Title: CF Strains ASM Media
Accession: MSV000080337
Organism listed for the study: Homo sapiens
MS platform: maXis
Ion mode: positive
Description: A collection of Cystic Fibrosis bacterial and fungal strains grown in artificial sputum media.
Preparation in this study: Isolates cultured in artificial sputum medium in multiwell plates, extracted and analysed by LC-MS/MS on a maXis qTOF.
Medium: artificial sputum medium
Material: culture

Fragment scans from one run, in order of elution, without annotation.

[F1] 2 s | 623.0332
mass/charge: 229.9636 250.9154 331.9604 350.8874 373.9585 385.8321 393.9728 413.1188 413.9758 415.9715 455.9855 475.9880 477.9885 478.9943 540.0077 541.0046 558.0137 623.0326
Relative intensity: 15.1 13.7 16.3 14.7 19.3 15.9 24.3 13.9 15.1 33.6 18.5 16.5 32.2 17.5 74.7 15.3 36.6 100.0

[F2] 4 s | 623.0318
mass/charge: 256.0105 271.9406 290.0104 291.9543 331.9499 351.9601 371.0414 413.9768 415.9729 455.9880 473.9877 475.9962 477.9905 478.4557 540.0068 541.0085 620.7021 623.0327
Relative intensity: 16.0 20.4 19.8 17.3 23.4 20.4 16.3 16.5 23.4 23.9 17.6 31.3 20.4 18.1 82.7 36.7 20.4 100.0

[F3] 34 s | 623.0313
mass/charge: 242.0558 269.9399 346.8111 351.9907 373.9638 393.9738 394.0584 395.9661 413.9805 415.9752 455.9955 475.9915 477.9913 519.9966 540.0096 541.0057 558.0176 623.0338
Relative intensity: 7.4 10.0 7.9 7.8 8.9 18.2 7.8 8.1 13.5 8.7 9.0 19.7 18.1 9.5 48.0 13.4 18.0 100.0

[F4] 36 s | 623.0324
mass/charge: 125.9912 246.9731 254.9208 309.9520 315.9279 331.9479 351.9740 372.9586 393.9752 415.9723 455.9831 475.9920 477.9906 540.0035 540.1097 541.0079 558.0179 623.0314
Relative intensity: 15.1 14.0 17.7 14.9 13.2 21.2 17.7 14.9 25.2 17.7 37.1 22.9 48.5 100.0 15.9 22.5 13.8 66.8

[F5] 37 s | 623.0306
mass/charge: 164.9674 248.9764 276.9231 290.9503 312.0006 333.9463 349.9684 371.9688 393.9709 414.9593 415.9771 455.9872 476.9644 477.9911 540.0098 541.0056 558.0148 623.0322
Relative intensity: 13.4 15.8 13.8 14.8 16.4 19.3 13.6 18.1 24.7 14.6 17.0 19.5 14.4 54.8 84.8 14.4 48.7 100.0

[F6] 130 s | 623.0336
mass/charge: 80.9460 206.9660 268.9870 271.9275 289.9358 291.9406 331.9563 337.9283 353.9500 373.9603 393.9635 413.9713 415.9724 455.9859 540.0056 558.0205 619.0688 623.0296
Relative intensity: 17.2 16.4 21.6 17.0 18.1 18.1 40.8 18.1 23.0 17.0 36.8 35.9 21.8 20.7 91.4 31.3 17.5 100.0

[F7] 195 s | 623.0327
mass/charge: 102.0373 107.0203 199.1094 208.9730 249.9059 309.9513 347.1555 351.9532 389.8175 410.0502 412.0249 416.9533 418.9739 426.0672 475.9952 540.0038 558.0146 623.0410
Relative intensity: 21.3 17.5 17.2 14.6 15.3 13.9 14.6 14.8 13.6 15.1 15.8 17.5 15.5 13.6 26.3 61.7 32.3 100.0

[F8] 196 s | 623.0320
mass/charge: 135.0073 186.1254 204.9778 251.9873 273.2668 289.9507 290.9229 352.8789 352.9685 356.7881 455.9875 457.0605 477.9894 537.0330 540.0107 558.0126 618.5652 623.0267
Relative intensity: 16.8 16.2 17.3 20.3 16.2 22.2 15.9 15.4 15.4 17.0 38.2 15.9 37.4 17.0 100.0 26.4 17.6 56.6

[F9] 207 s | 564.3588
mass/charge: 89.0649 110.0688 111.0428 133.0858 136.0742 140.0659 140.9850 175.0593 177.1087 186.1687 255.0753 285.1138 309.1073 331.9696 337.1143 348.2007 349.0655 444.2913
Relative intensity: 24.2 27.4 25.8 100.0 23.4 23.8 23.0 24.2 37.7 22.6 28.2 24.2 22.2 30.6 23.8 27.8 25.8 24.6

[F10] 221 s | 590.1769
mass/charge: 82.0623 84.0824 108.0449 160.0381 190.9976 191.1185 213.0652 214.0629 240.0710 241.0716 273.1387 284.2183 294.1198 295.1226 323.1661 372.0971 373.0974 374.1011
Relative intensity: 5.2 7.0 5.7 5.9 5.5 5.8 28.5 5.7 5.6 8.1 6.2 5.6 23.6 6.9 5.8 100.0 21.3 14.1

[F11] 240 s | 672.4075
mass/charge: 89.0575 95.0457 109.0264 133.0859 151.0943 177.1101 199.0946 221.1359 261.1307 265.1609 266.1761 283.1759 287.1424 327.2046 349.1790 375.1979 393.2076 415.2524
Relative intensity: 65.0 26.8 28.0 100.0 22.9 30.1 29.2 54.9 27.7 23.9 28.9 39.8 27.7 35.7 41.5 39.0 27.7 22.9

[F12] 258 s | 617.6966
mass/charge: 87.0422 89.0578 133.0849 177.1116 216.1252 221.1349 239.1516 283.1797 349.1824 371.2190 375.1952 419.2244 482.2642 525.2936 547.3400 570.3343 591.3481 615.3871
Relative intensity: 38.5 78.9 95.8 100.0 48.1 47.3 47.7 52.7 34.6 34.2 39.6 38.5 68.5 51.6 35.4 35.4 35.4 37.7

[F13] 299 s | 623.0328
mass/charge: 183.1059 187.1004 194.1231 208.9653 267.9437 274.3197 284.1750 288.9331 300.2702 322.1525 388.0303 395.9742 417.9537 455.9895 477.9911 540.0026 558.0128 623.0319
Relative intensity: 24.3 29.6 23.6 22.2 21.8 25.7 22.2 24.6 23.9 22.9 22.9 22.2 23.2 26.4 43.9 100.0 66.5 79.0

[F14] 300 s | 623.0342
mass/charge: 157.0482 183.0575 191.9551 245.9361 250.9096 326.7966 331.9576 352.0135 352.9390 354.9473 373.9964 416.9667 449.2875 475.9962 477.9886 540.0053 558.0107 623.0312
Relative intensity: 23.8 26.0 27.6 27.2 26.4 24.5 53.2 25.3 23.4 37.7 25.7 29.8 26.0 33.6 49.1 100.0 27.9 97.4

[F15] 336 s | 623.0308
mass/charge: 80.9497 123.1140 270.9684 271.0077 289.9475 323.0986 351.1822 393.9738 395.9604 455.9863 476.0076 477.9852 479.2483 540.0019 558.0131 559.0106 621.4191 623.0373
Relative intensity: 27.2 23.9 23.9 24.3 34.4 25.7 22.1 35.5 27.9 30.1 26.1 27.2 21.7 95.6 28.3 22.8 100.0 73.2

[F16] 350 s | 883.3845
mass/charge: 115.0371 140.0683 164.9318 259.1085 280.1213 298.1348 321.2395 335.0640 453.1876 454.1933 496.1263 538.9650 557.2774 615.6273 647.3953 656.0170 839.0509 881.0736
Relative intensity: 9.0 8.7 8.4 8.9 11.2 9.4 9.9 9.9 100.0 20.2 8.2 8.2 9.4 10.5 8.2 8.2 8.2 8.9

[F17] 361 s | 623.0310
mass/charge: 120.0409 210.1209 236.8114 249.9025 268.9235 289.9406 311.0112 393.9709 415.9687 427.2740 451.0202 475.9950 477.9855 539.9995 558.0150 615.9522 620.7123 623.0346
Relative intensity: 25.7 32.9 31.2 27.4 28.7 27.0 26.2 35.4 28.3 31.2 34.6 43.0 55.7 100.0 51.5 30.8 28.3 97.9

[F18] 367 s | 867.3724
mass/charge: 142.9351 196.2171 231.9852 249.1651 302.8420 387.2007 436.9315 437.1947 438.1906 441.0756 452.8044 453.1666 453.2420 454.1703 455.1700 456.1630 654.0336 740.9497
Relative intensity: 2.7 2.5 2.3 3.3 2.5 2.5 3.1 13.6 4.3 3.1 2.3 100.0 3.5 24.3 14.8 5.1 2.4 2.4

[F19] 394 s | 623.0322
mass/charge: 125.9905 220.1797 271.9311 289.9453 308.2900 333.9597 352.9485 393.9651 413.9716 415.9705 453.4892 455.9813 475.9878 477.9936 540.0048 558.0207 559.0267 623.0280
Relative intensity: 21.5 22.7 19.0 18.7 18.1 19.0 32.8 31.6 27.3 24.2 22.7 42.6 23.9 22.7 94.5 27.9 20.9 100.0

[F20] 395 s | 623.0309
mass/charge: 101.9892 155.0670 185.0018 247.9334 289.9443 300.8975 336.9613 354.0191 359.2671 422.9059 477.9947 479.4268 507.1903 540.0055 558.0187 615.5587 621.4167 623.0284
Relative intensity: 22.0 23.6 22.3 19.4 44.6 20.4 20.4 23.6 23.2 20.1 21.0 22.6 22.0 100.0 32.5 22.6 31.5 71.7

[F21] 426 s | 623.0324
mass/charge: 155.0815 247.9254 248.8484 248.9174 283.0170 325.3825 329.9631 336.9762 340.9433 349.9692 413.9921 475.9910 477.9968 539.9399 540.0115 558.0223 571.6967 623.0344
Relative intensity: 37.4 38.6 34.3 34.9 34.3 41.0 39.8 39.8 45.2 38.6 34.9 86.7 62.7 41.0 83.8 43.4 34.9 100.0

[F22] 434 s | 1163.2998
mass/charge: 72.9979 193.0419 242.2842 243.2895 269.0221 274.0928 368.1153 449.2375 484.0215 575.5247 582.3690 615.2536 750.7327 922.0350 923.0131 996.9753 1019.9528 1051.9419
Relative intensity: 11.2 7.5 100.0 8.9 11.5 11.2 8.7 8.1 9.5 15.1 9.8 9.5 8.7 8.1 8.9 8.7 9.5 7.3

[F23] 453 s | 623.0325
mass/charge: 97.1066 232.9761 246.9890 269.9354 274.9059 289.9464 305.9701 329.3276 333.9599 372.9437 390.1789 393.9663 475.9923 477.9939 480.0362 536.4531 540.0136 623.0311
Relative intensity: 38.9 38.9 38.3 63.0 36.4 37.7 42.8 38.9 46.8 38.3 40.3 38.9 100.0 81.2 44.8 38.3 61.7 75.3

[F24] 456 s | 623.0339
mass/charge: 126.0004 206.9638 221.1605 222.1045 273.2181 334.9359 353.9578 371.9769 372.9326 381.0648 393.9778 475.9900 478.0572 517.9874 540.0130 541.0006 558.0223 623.0356
Relative intensity: 30.8 24.1 25.5 24.5 26.8 23.7 33.0 29.9 23.2 24.1 56.7 42.0 25.5 26.3 43.7 23.7 50.0 100.0

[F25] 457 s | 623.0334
mass/charge: 98.0591 137.1129 164.0881 251.7606 293.2131 316.2007 377.2444 413.9780 414.9845 415.9642 464.1816 540.0078 541.0131 557.7569 558.0161 602.0052 619.4354 623.0278
Relative intensity: 20.6 21.0 28.6 20.6 22.9 22.9 30.1 30.5 19.8 24.8 22.5 100.0 21.7 21.7 28.2 22.9 22.1 69.1

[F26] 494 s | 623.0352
mass/charge: 89.0591 164.9267 243.9398 270.9800 287.9509 291.9444 292.0055 295.2585 309.9625 354.9581 362.1095 373.9629 378.3642 455.9774 540.0042 558.0181 561.3107 623.0315
Relative intensity: 36.5 27.6 32.8 28.6 66.1 33.8 27.1 32.8 28.6 29.2 32.3 31.8 28.6 52.6 91.1 48.4 33.3 100.0

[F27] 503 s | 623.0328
mass/charge: 157.1204 162.0522 170.9884 184.9774 310.9942 330.7975 352.0097 368.7140 372.9476 413.9722 415.9647 444.9707 455.9907 475.2965 477.9819 540.0069 541.0163 623.0312
Relative intensity: 30.9 33.1 28.1 29.2 31.5 33.1 30.9 29.8 39.3 32.0 32.6 29.8 30.9 33.7 50.5 100.0 59.0 92.1

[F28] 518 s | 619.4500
mass/charge: 111.1182 117.0897 147.9128 149.1314 175.1299 177.1432 204.1476 235.1838 255.0605 278.0589 301.1419 348.2080 380.0673 385.2350 456.0028 463.9152 520.8630 539.9897
Relative intensity: 50.7 100.0 42.7 40.6 41.3 48.6 51.5 40.6 34.8 46.4 40.6 37.0 38.4 39.1 35.5 36.2 35.5 43.5

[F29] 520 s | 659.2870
mass/charge: 136.0698 338.0297 450.1519 495.2534 526.1992 551.3359 581.2504 582.2497 582.3066 583.2484 584.2271 585.5438 590.3493 602.4807 638.3058 639.3084 640.3112 659.2899
Relative intensity: 3.4 5.8 3.3 5.7 3.3 5.1 4.4 4.0 3.6 6.2 5.9 3.3 3.3 4.4 4.2 8.6 3.4 100.0

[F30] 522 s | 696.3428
mass/charge: 164.0116 295.1529 339.0334 393.0852 457.4903 525.1716 544.2067 581.2428 582.2460 629.4503 637.3022 659.2856 660.2921 660.4033 660.4441 662.7756 663.3796 677.2895
Relative intensity: 7.2 7.9 8.5 13.0 7.5 9.0 5.7 25.7 11.6 6.2 23.5 100.0 17.8 6.1 6.3 9.4 6.7 7.0

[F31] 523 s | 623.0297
mass/charge: 96.9207 197.1120 224.1384 283.8972 287.9609 307.0493 318.8857 331.9521 333.9524 393.9681 415.9772 457.9823 459.7340 478.9963 540.0133 602.0303 621.4321 623.0295
Relative intensity: 39.5 36.8 38.9 35.1 29.7 31.9 32.4 29.7 51.4 48.1 42.7 30.3 35.7 35.7 38.9 35.7 42.2 100.0

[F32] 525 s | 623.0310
mass/charge: 137.0966 233.1766 246.1184 314.9436 343.0313 351.9666 365.2831 374.0274 387.2243 393.9719 415.0574 455.9899 477.9879 540.0050 604.4537 621.4331 621.4916 623.0327
Relative intensity: 38.2 30.0 43.5 35.3 31.2 34.7 31.2 30.0 33.5 36.5 33.5 50.0 31.2 82.9 31.7 32.3 30.6 100.0

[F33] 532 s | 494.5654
mass/charge: 184.0702 184.8964 221.1012 242.2881 245.1773 270.3133 307.1139 319.8731 326.9260 327.2999 354.9323 401.4778 407.1414 448.7526 457.0908 464.1814 492.5467 494.5645
Relative intensity: 9.3 10.5 8.5 9.3 12.8 10.0 8.0 10.5 8.5 7.7 9.3 11.4 8.7 11.4 8.0 8.4 9.1 100.0

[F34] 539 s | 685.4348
mass/charge: 84.9414 97.0654 97.1026 119.0847 184.0727 186.1227 242.2261 292.2469 335.9620 353.2754 362.7567 375.1580 381.1379 401.1987 413.2566 446.9812 629.3551 685.4356
Relative intensity: 12.0 14.1 10.2 9.3 11.0 9.3 12.2 13.1 10.4 12.4 9.5 12.4 13.7 13.7 9.3 9.3 10.6 100.0

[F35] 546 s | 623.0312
mass/charge: 133.0971 290.9229 311.3164 327.3391 349.9648 354.4153 431.9920 435.1916 446.4558 464.9649 477.9904 486.3235 531.3726 540.0037 559.0172 620.3645 620.8860 623.0344
Relative intensity: 33.9 42.3 29.8 31.6 45.2 31.6 36.3 38.1 34.5 35.1 35.7 30.4 35.1 42.3 35.1 32.7 38.7 100.0

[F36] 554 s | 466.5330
mass/charge: 140.9590 169.0314 184.0727 185.0747 186.0414 219.1368 219.9350 225.0974 235.1322 242.2805 270.3143 271.3218 311.1798 416.1550 449.4558 463.2992 464.5023 466.5339
Relative intensity: 7.5 8.4 5.0 5.2 6.5 7.0 6.5 6.9 9.5 6.5 6.7 8.7 5.9 9.9 6.7 6.2 7.5 100.0

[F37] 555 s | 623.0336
mass/charge: 145.0835 177.1274 204.9722 211.9635 282.2813 290.9332 351.9647 386.2895 386.9344 415.9564 415.9903 477.9938 540.0037 541.0051 549.3425 619.3650 620.3840 623.0367
Relative intensity: 51.0 70.9 80.2 52.1 59.4 60.4 56.2 54.2 59.4 52.1 57.3 100.0 75.0 57.3 58.3 84.4 54.2 85.4

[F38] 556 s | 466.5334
mass/charge: 139.1758 182.8907 242.2788 244.8380 247.9990 256.0617 270.3139 273.0993 282.3147 351.1820 360.3679 377.3519 423.3962 447.2838 449.3082 464.2752 464.5341 466.5350
Relative intensity: 11.9 8.0 7.1 7.5 10.3 8.0 8.5 8.2 8.4 10.9 7.3 7.5 8.4 8.5 10.0 9.3 8.0 100.0

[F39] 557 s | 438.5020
mass/charge: 80.9497 106.0785 128.9267 137.1290 166.0058 184.8989 189.1670 198.0506 256.2621 271.3120 278.8286 287.0336 294.1158 377.0740 379.1729 414.5062 420.4482 438.5020
Relative intensity: 7.7 8.6 10.6 8.1 7.2 12.0 8.9 9.6 9.9 7.4 8.7 9.6 7.9 9.2 7.7 9.6 7.5 100.0

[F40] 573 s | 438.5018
mass/charge: 52.0574 81.0678 96.9245 183.0144 184.8828 186.1716 186.1906 186.9073 226.8754 227.1300 240.2286 270.3012 284.2620 341.1668 409.2578 430.3577 434.3753 438.5010
Relative intensity: 7.3 12.2 14.5 8.9 6.2 9.9 8.1 6.2 13.9 9.9 10.4 7.5 7.7 5.8 7.7 6.4 8.5 100.0

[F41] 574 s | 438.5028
mass/charge: 103.9965 133.1018 157.0855 181.0780 184.0702 184.1160 184.8804 186.2255 201.1963 202.8604 271.2762 297.1576 325.7374 327.3430 349.1922 395.2726 395.3239 438.5032
Relative intensity: 8.3 9.7 7.4 9.0 9.2 10.8 9.9 10.4 9.3 9.9 9.9 11.1 8.1 7.6 12.5 8.6 7.6 100.0

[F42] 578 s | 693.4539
mass/charge: 107.0841 184.8853 219.0808 321.3000 329.2444 330.2406 365.2103 375.1925 437.2083 505.3511 518.6516 521.4511 541.3348 575.5091 649.0063 690.3842 691.4512 693.4564
Relative intensity: 14.7 16.5 16.2 18.8 13.4 13.6 13.4 19.4 27.5 34.3 14.7 21.5 16.5 15.2 15.2 14.9 30.1 100.0

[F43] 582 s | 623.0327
mass/charge: 131.9600 242.2822 287.0005 343.7719 381.2202 415.9732 441.3683 453.3633 473.3317 477.9854 478.9923 507.3566 516.0079 558.0205 619.3741 621.3625 621.4099 623.0342
Relative intensity: 42.1 44.4 43.7 48.4 46.8 42.8 44.4 45.2 49.2 46.8 42.1 42.8 48.4 46.0 42.8 54.0 88.1 100.0

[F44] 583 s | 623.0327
mass/charge: 102.9712 117.9572 123.9978 147.0102 214.9958 282.2815 395.3001 421.2354 446.0027 477.9903 531.3547 558.0168 619.3803 620.3702 620.4254 620.5894 621.4315 623.0278
Relative intensity: 29.5 36.7 27.1 35.7 29.5 31.4 27.1 30.0 28.6 45.7 26.7 53.8 38.1 39.1 33.3 28.1 30.0 100.0

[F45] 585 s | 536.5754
mass/charge: 80.9496 97.0634 135.1136 138.9038 203.1292 270.3165 276.9992 281.2925 282.2785 283.2884 284.2971 285.2934 299.3107 417.2544 495.2937 533.3798 534.5849 536.5760
Relative intensity: 4.6 5.6 5.1 5.3 5.1 8.1 4.5 12.2 15.1 5.1 10.7 6.7 6.7 4.5 8.7 7.4 5.5 100.0

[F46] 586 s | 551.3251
mass/charge: 145.1409 147.1137 186.8148 190.9097 199.0588 216.9148 219.7757 254.1914 277.0190 284.2852 289.1456 339.2490 340.3263 348.9985 389.3347 519.2945 548.6063 551.3242
Relative intensity: 8.7 9.6 8.9 10.5 10.7 10.3 13.2 8.7 9.8 10.3 8.9 10.7 9.8 11.2 10.5 8.9 9.3 100.0

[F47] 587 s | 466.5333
mass/charge: 85.0971 129.0507 165.1309 184.0699 214.2500 226.2558 241.0423 242.2857 250.1792 266.2928 270.3242 275.9546 279.1570 326.0813 335.1752 341.9637 398.8844 466.5331
Relative intensity: 5.8 5.6 4.6 4.3 5.4 4.3 4.3 7.1 4.2 5.0 4.3 4.3 4.3 4.5 4.1 5.4 4.1 100.0

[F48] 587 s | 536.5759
mass/charge: 81.0659 108.9724 216.1279 256.2664 270.3107 282.2798 283.2851 284.2979 299.3033 305.1740 354.3664 382.4153 495.2983 495.4015 496.2985 497.3026 534.5582 536.5761
Relative intensity: 5.5 5.2 5.2 5.1 5.9 12.4 6.4 12.5 7.3 5.1 7.2 6.5 100.0 7.8 47.3 9.8 6.4 82.2

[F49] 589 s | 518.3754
mass/charge: 115.9621 149.0950 158.9645 179.9508 181.1287 225.0406 260.1814 293.0765 305.1322 306.1310 361.1897 362.1947 413.2616 417.2556 418.2567 418.2906 475.3220 515.3496
Relative intensity: 20.3 22.1 19.2 20.3 20.3 27.7 24.7 20.7 35.8 30.2 100.0 21.0 23.2 98.9 31.4 24.7 20.7 20.3

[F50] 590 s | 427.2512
mass/charge: 164.9826 179.0001 180.9835 194.9969 195.9901 196.9759 197.0067 198.9906 210.9907 213.0060 214.0096 214.9867 216.9987 229.0021 263.0558 295.0923 315.0738 427.2530
Relative intensity: 63.2 100.0 33.6 56.2 21.9 21.7 43.4 52.7 47.3 21.9 24.0 56.9 25.2 48.7 23.1 21.0 21.4 24.7

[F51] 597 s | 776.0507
mass/charge: 115.0713 117.0913 146.1125 159.1325 175.1321 186.1238 194.1507 196.8662 214.1338 233.1750 234.1772 243.1582 270.1639 291.7170 475.9855 545.3570 618.4666 676.6219
Relative intensity: 23.4 44.9 21.2 24.8 100.0 43.0 22.5 20.8 22.5 60.9 25.4 22.2 22.8 21.8 21.2 21.2 23.1 24.1

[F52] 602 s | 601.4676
mass/charge: 98.9211 158.1312 207.0981 214.9930 215.0396 219.1399 220.0030 231.0777 255.2959 261.1252 269.2370 285.8093 519.4673 556.4850 585.7216 589.3304 599.3765 601.4636
Relative intensity: 12.0 12.2 13.3 13.3 9.2 9.2 16.2 9.7 10.6 9.2 9.5 9.3 10.6 9.9 9.2 10.4 12.4 100.0

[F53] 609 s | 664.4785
mass/charge: 87.0423 101.0679 117.0910 157.1205 229.1539 258.0795 394.3999 497.0262 499.3111 509.4539 519.4435 522.4485 523.4653 552.3601 607.3834 609.4195 626.4072 662.7619
Relative intensity: 15.1 18.0 13.7 14.6 21.6 13.7 15.1 14.4 15.1 15.3 14.9 14.4 100.0 17.0 32.9 15.1 15.3 16.1

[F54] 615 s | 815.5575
mass/charge: 87.0453 157.1003 175.1357 184.0723 185.0780 186.1283 195.0963 205.1458 215.1476 215.1718 229.1385 233.1707 273.1782 291.2248 424.3211 447.2863 584.8506 815.5549
Relative intensity: 18.4 21.8 20.1 100.0 17.2 22.7 17.2 20.4 32.5 17.2 19.3 25.0 17.8 25.0 16.7 16.7 17.2 26.1

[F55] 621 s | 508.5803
mass/charge: 80.9462 107.0863 116.1143 169.0936 176.0710 202.9936 216.1839 282.2883 282.9768 353.2118 363.1700 369.3022 467.3261 477.3054 503.2822 504.3831 506.3403 508.5791
Relative intensity: 16.7 8.9 9.5 9.1 10.2 8.6 9.8 10.1 11.3 8.5 12.0 9.5 10.8 10.7 8.5 9.4 12.0 100.0

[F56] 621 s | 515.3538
mass/charge: 129.0735 233.0976 251.0444 252.0464 265.1528 307.1100 312.8058 325.8129 349.1700 354.8351 363.1741 364.1713 381.7955 407.2740 444.8116 473.2578 513.2833 515.3530
Relative intensity: 12.7 12.5 60.4 16.1 17.0 100.0 13.4 14.9 12.5 14.4 62.4 47.2 13.0 14.9 12.7 13.2 12.7 82.7

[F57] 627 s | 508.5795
mass/charge: 85.1027 123.1162 155.1086 230.0725 241.2804 257.2592 270.2392 271.2696 282.1780 331.0181 381.8020 399.2384 449.2917 454.4807 461.3120 471.3339 495.9849 506.6040
Relative intensity: 73.1 75.6 75.6 100.0 87.1 74.4 71.8 66.7 69.2 79.5 89.7 73.1 78.2 67.9 66.7 69.2 70.5 98.7

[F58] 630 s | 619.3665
mass/charge: 81.0304 99.9918 145.0503 178.0709 212.2651 239.9950 278.9264 289.9413 308.3292 344.7716 410.2887 455.9787 459.2317 559.5216 560.5156 573.3644 616.5813 619.3697
Relative intensity: 22.4 18.3 19.8 16.3 16.0 18.1 16.9 21.2 14.6 14.6 15.8 18.3 15.8 22.1 28.7 21.8 20.1 100.0

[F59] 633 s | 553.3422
mass/charge: 82.8749 124.0889 132.1017 133.0800 133.1066 135.0059 149.0954 168.8381 175.1282 220.8711 252.9198 254.2822 464.5120 497.2811 498.2833 499.2970 550.6292 551.6315
Relative intensity: 13.0 15.2 11.3 13.8 11.5 11.7 12.9 12.5 12.5 11.1 11.7 12.5 11.1 100.0 27.6 10.7 76.6 34.9

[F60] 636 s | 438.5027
mass/charge: 82.0748 85.0992 133.9540 140.9048 153.0802 172.1627 184.8909 185.8897 215.2582 228.2279 230.0785 233.1521 242.2788 270.3373 270.9750 339.1579 351.1413 438.4977
Relative intensity: 7.5 10.5 13.5 8.2 7.3 8.1 7.1 8.1 12.4 8.6 8.4 9.7 8.8 8.8 9.9 8.8 12.2 100.0
